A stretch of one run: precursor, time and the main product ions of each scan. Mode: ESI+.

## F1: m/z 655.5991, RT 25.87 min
Peak m/z: 653.5836 655.6002
Abundance: 8 100

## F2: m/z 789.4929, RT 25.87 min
Peak m/z: 405.2045 417.2072 418.2108 419.2216 431.1865 431.2240 432.1900 433.2378 434.2426 445.2018 446.2084 447.2162 459.2177 460.2238 461.2318 462.2336 505.2235 533.2533 729.4743 789.4937
Abundance: 4 5 4 5 10 4 5 11 7 17 11 9 8 13 11 4 4 4 4 100

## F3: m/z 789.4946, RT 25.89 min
Peak m/z: 403.1909 417.2070 418.2134 419.2198 431.1853 431.2236 432.1901 432.2290 433.2370 434.2415 445.2008 445.2378 446.2081 447.2157 459.2155 460.2243 461.2312 473.2341 474.2384 505.2221 533.2529 789.4934
Abundance: 3 6 3 3 11 4 6 4 13 7 13 4 10 11 8 13 15 5 4 7 4 100

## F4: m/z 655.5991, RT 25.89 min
Peak m/z: 653.5798 655.5989
Abundance: 4 100

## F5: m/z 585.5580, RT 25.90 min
Peak m/z: 583.5416 585.5569
Abundance: 19 100

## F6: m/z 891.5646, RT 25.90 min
Peak m/z: 445.1981 445.2348 446.2051 459.2170 460.2209 461.2256 462.2316 473.2310 474.2359 475.2398 488.2516 516.2463 517.2481 575.2653 576.2677 577.2708 578.2749 612.2561 613.2643 871.5631 889.5698 891.5618
Abundance: 12 13 13 33 61 44 14 20 30 22 12 15 13 37 100 72 16 27 24 21 27 11

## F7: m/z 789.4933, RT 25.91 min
Peak m/z: 417.2062 418.2103 419.2204 431.1850 432.1898 432.2285 433.2002 433.2373 434.2418 445.2007 445.2364 446.2071 447.2157 459.2165 460.2232 461.2306 462.2340 473.2321 474.2368 505.2223 533.2538 789.4925
Abundance: 6 5 5 13 6 3 4 17 5 14 4 13 10 7 20 16 5 6 4 7 4 100

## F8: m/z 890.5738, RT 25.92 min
Peak m/z: 445.1994 445.2354 446.2060 446.2403 459.2169 460.2212 461.2275 462.2339 473.2325 474.2357 475.2397 487.2477 488.2522 506.2249 515.2428 516.2468 575.2647 576.2678 577.2706 870.5591 887.5609 888.5647
Abundance: 14 17 13 13 49 64 29 11 32 35 11 12 15 10 12 16 67 100 23 21 9 34

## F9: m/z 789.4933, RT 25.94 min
Peak m/z: 403.1888 417.2057 418.2116 431.1850 431.2220 432.1899 432.2266 433.1973 433.2371 434.2406 445.2005 445.2365 446.2069 447.2153 459.2164 460.2236 461.2301 462.2348 474.2357 505.2224 533.2529 789.4918
Abundance: 3 4 3 11 3 5 4 3 11 5 13 3 9 9 8 15 11 3 3 5 4 100

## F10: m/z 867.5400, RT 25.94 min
Peak m/z: 417.2068 431.1843 432.1906 432.2283 433.2367 434.2435 445.1997 446.2063 447.2139 459.2155 460.2234 461.2295 462.2328 473.2314 477.2269 505.2221 533.2535 534.2565 592.2649 593.2723 594.2767 867.5392
Abundance: 6 11 6 5 14 9 22 13 13 27 39 23 9 9 6 14 32 10 13 38 14 100

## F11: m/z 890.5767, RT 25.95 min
Peak m/z: 445.1985 445.2353 446.2050 446.2399 459.2162 460.2202 461.2261 462.2340 473.2315 474.2353 475.2400 487.2475 488.2509 506.2247 515.2422 516.2457 575.2631 576.2663 577.2691 870.5573 871.5614 888.5626
Abundance: 12 12 11 12 41 52 26 9 25 31 8 8 12 7 13 16 60 100 26 20 9 33

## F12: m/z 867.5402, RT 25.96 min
Peak m/z: 417.2063 431.1855 432.1895 432.2299 433.2377 434.2415 445.2008 446.2069 447.2154 459.2167 460.2239 461.2302 462.2375 505.2215 505.2591 506.2269 533.2537 534.2565 592.2660 593.2744 594.2775 867.5396
Abundance: 5 11 8 5 15 7 17 16 13 22 40 26 8 13 5 6 35 11 10 41 16 100

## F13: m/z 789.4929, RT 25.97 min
Peak m/z: 417.2064 418.2131 419.2211 431.1855 431.2216 432.1908 433.2369 434.2416 445.2009 445.2383 446.2072 447.2144 459.2179 460.2240 461.2308 462.2334 473.2327 474.2393 505.2219 506.2245 533.2518 789.4930
Abundance: 5 3 4 11 3 7 15 7 15 3 11 8 11 16 13 4 5 4 5 3 5 100

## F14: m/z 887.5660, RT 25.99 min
Peak m/z: 431.1861 432.1913 433.2378 434.2434 445.2013 445.2379 446.2074 447.2161 459.2175 460.2236 461.2312 462.2352 473.2328 474.2369 487.2487 505.2225 515.2438 575.2652 576.2683 869.5570 885.5519 887.5613
Abundance: 18 11 19 11 27 16 19 18 66 53 33 10 36 17 16 16 15 86 33 11 100 37

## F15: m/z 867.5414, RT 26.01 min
Peak m/z: 417.2069 431.1864 432.1926 433.2386 434.2441 445.2019 446.2084 447.2166 448.2215 459.2175 460.2251 461.2320 462.2354 473.2343 505.2229 506.2259 533.2541 534.2582 592.2681 593.2755 594.2792 867.5417
Abundance: 6 16 9 17 8 21 16 14 5 26 43 36 9 7 16 6 36 13 11 40 15 100

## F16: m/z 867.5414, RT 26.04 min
Peak m/z: 417.2068 431.1864 432.1924 432.2292 433.2383 434.2435 445.2021 446.2085 447.2166 459.2177 460.2250 461.2318 462.2357 473.2339 505.2230 506.2267 533.2545 534.2569 592.2683 593.2756 594.2786 867.5413
Abundance: 5 16 8 5 18 9 20 17 16 24 46 34 10 5 16 5 35 13 11 46 13 100

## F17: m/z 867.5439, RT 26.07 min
Peak m/z: 419.2231 431.1870 432.1924 432.2292 433.2377 434.2424 445.2023 446.2087 447.2163 459.2184 460.2250 461.2319 462.2369 473.2344 505.2229 506.2262 533.2548 534.2584 592.2679 593.2755 594.2791 867.5425
Abundance: 4 15 6 6 16 8 19 14 11 20 37 29 9 6 16 6 30 13 10 38 13 100

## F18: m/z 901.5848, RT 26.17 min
Peak m/z: 431.2210 459.2164 459.2525 460.2238 461.2326 473.1967 473.2318 474.1992 475.2111 487.2119 487.2480 488.2181 489.2241 490.2350 517.2572 533.2529 561.2487 562.2529 622.2775 623.2845 624.2887 901.5819
Abundance: 10 12 8 14 19 36 11 9 12 23 15 13 9 8 10 12 20 8 18 75 28 100

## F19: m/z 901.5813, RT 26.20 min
Peak m/z: 431.2230 433.2384 445.2359 459.2158 460.2240 461.2332 473.1966 473.2318 474.2003 474.2384 475.2134 487.2123 487.2473 488.2191 489.2261 533.2541 561.2476 622.2779 623.2855 624.2896 625.2634 901.5832
Abundance: 13 9 14 16 16 11 31 12 11 9 11 22 15 14 11 14 23 19 76 28 10 100

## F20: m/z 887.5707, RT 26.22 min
Peak m/z: 417.2061 431.1860 432.1922 433.1995 433.2377 434.2433 445.2016 445.2366 446.2077 447.2166 448.2195 459.2178 460.2238 461.2312 462.2359 473.2317 474.2382 505.2223 533.2539 593.2748 885.5510 887.5667
Abundance: 6 12 6 4 16 8 15 5 12 14 4 19 25 24 7 10 6 9 9 4 7 100

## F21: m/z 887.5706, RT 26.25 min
Peak m/z: 417.2072 431.1868 432.1911 433.2388 434.2436 445.2024 445.2373 446.2090 447.2167 459.2181 460.2251 461.2322 462.2369 473.2335 474.2377 505.2236 533.2549 593.2755 821.6617 827.5475 885.5536 887.5681
Abundance: 5 11 6 15 8 15 5 12 13 20 27 25 7 9 6 8 9 5 4 4 6 100

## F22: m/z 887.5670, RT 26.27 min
Peak m/z: 417.2067 431.1866 432.1922 433.2385 434.2434 445.2016 445.2388 446.2091 447.2171 459.2177 460.2248 461.2326 462.2372 473.2332 474.2378 505.2236 533.2547 593.2764 821.6619 827.5485 885.5528 887.5679
Abundance: 5 11 6 15 7 15 6 11 12 17 23 22 6 8 5 8 8 6 5 4 6 100

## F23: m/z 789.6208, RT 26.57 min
Peak m/z: 433.2389 460.2245 789.6222
Abundance: 5 6 100

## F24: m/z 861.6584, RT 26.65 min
Peak m/z: 317.2067 795.6468 796.6499 859.6399 861.6570
Abundance: 5 15 6 6 100

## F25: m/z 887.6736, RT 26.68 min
Peak m/z: 459.2155 460.2264 461.2314 503.2423 575.2637 591.2596 592.2621 593.2690 609.2694 610.2727 821.6630 822.6652 867.5418 885.5504 885.6554 887.6719
Abundance: 7 8 6 7 11 36 16 5 24 11 15 7 6 12 13 100

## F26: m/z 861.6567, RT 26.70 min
Peak m/z: 795.6464 859.6385 861.6580
Abundance: 5 7 100

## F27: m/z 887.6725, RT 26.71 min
Peak m/z: 317.2089 458.2095 459.2206 460.2273 503.2437 591.2607 592.2635 608.2611 609.2706 610.2760 821.6628 885.5530 885.6584 887.6732
Abundance: 6 9 8 11 6 23 9 6 19 8 11 10 10 100

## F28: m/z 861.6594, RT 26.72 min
Peak m/z: 317.2091 795.6485 859.6459 861.6581
Abundance: 5 8 6 100

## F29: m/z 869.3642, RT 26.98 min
Peak m/z: 460.2254 593.2758 866.6353 869.3632
Abundance: 6 6 5 100

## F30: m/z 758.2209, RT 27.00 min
Peak m/z: 73.0466 147.0656 149.0451 207.0326 221.0844 225.0431 239.0951 265.0200 281.0508 282.0514 283.0482 299.0623 300.0619 326.9660 341.0170 342.0175 355.0700 359.0292 415.0359 429.0880 430.0881 503.1065
Abundance: 77 35 30 24 38 15 13 16 100 20 14 50 15 14 33 11 37 15 25 24 11 12

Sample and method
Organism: Pseudo-nitzschia multistriata
Instrument: Bruker Daltonics maXis series
Material: cell pellet endo-metabolites
Medium: artificial sea water
Title: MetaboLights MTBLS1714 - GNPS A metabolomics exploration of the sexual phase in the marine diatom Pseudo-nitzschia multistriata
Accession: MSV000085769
